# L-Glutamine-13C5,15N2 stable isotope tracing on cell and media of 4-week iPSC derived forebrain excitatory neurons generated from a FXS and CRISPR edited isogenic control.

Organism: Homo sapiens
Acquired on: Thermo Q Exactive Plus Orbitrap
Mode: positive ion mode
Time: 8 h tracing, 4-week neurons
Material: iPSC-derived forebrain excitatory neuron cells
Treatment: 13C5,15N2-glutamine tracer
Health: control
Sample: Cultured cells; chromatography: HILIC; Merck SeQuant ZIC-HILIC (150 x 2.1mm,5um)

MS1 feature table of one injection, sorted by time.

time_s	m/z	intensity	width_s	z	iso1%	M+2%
592	84.292	4.0e5	6	-	-	-
592	375.128	2.6e5	14	-	-	-
592	163.098	2.6e5	27	-	-	-
592	94.066	2.2e5	19	-	-	-
592	381.123	1.4e5	16	-	-	-
592	259.190	6.1e4	82	-	-	-
593	265.126	1.3e5	16	-	-	-
593	206.067	7.8e4	10	-	-	-
593	239.111	6.7e4	10	-	-	-
593	71.069	5.7e4	19	-	-	-
593	88.096	5.4e4	12	-	-	-
595	363.168	6.2e5	13	1	15	-
595	673.336	3.4e5	11	-	-	-
595	695.319	3.3e5	10	1	30	-
595	440.149	2.3e5	14	-	-	-
595	415.149	1.9e5	9	-	-	-
595	124.043	1.8e5	12	-	-	-
595	362.171	1.4e5	14	-	-	-
595	340.666	1.3e5	9	-	-	-
595	343.191	1.0e5	11	-	-	-
595	234.134	8.6e4	32	-	-	-
595	286.238	5.2e4	19	-	-	-
596	341.165	3.6e5	9	-	-	-
596	266.109	2.9e5	26	-	-	-
596	114.103	2.8e5	14	-	-	-
596	257.161	2.0e5	13	-	-	-
596	515.182	1.5e5	17	-	-	-
596	515.208	1.1e5	13	-	-	-
596	161.092	8.7e4	19	-	-	-
596	170.092	6.7e4	17	-	-	-
596	87.079	4.4e4	11	-	-	-
597	81.045	4.8e5	59	-	-	-
597	337.211	2.0e5	17	-	-	-
597	337.109	1.9e5	13	-	-	-
597	689.292	1.9e5	10	-	-	-
597	146.044	1.7e5	27	-	-	-
597	275.171	1.4e5	11	-	-	-
599	337.199	4.3e5	14	-	-	-
599	327.162	3.8e5	10	-	-	-
599	172.097	3.6e5	13	-	-	-
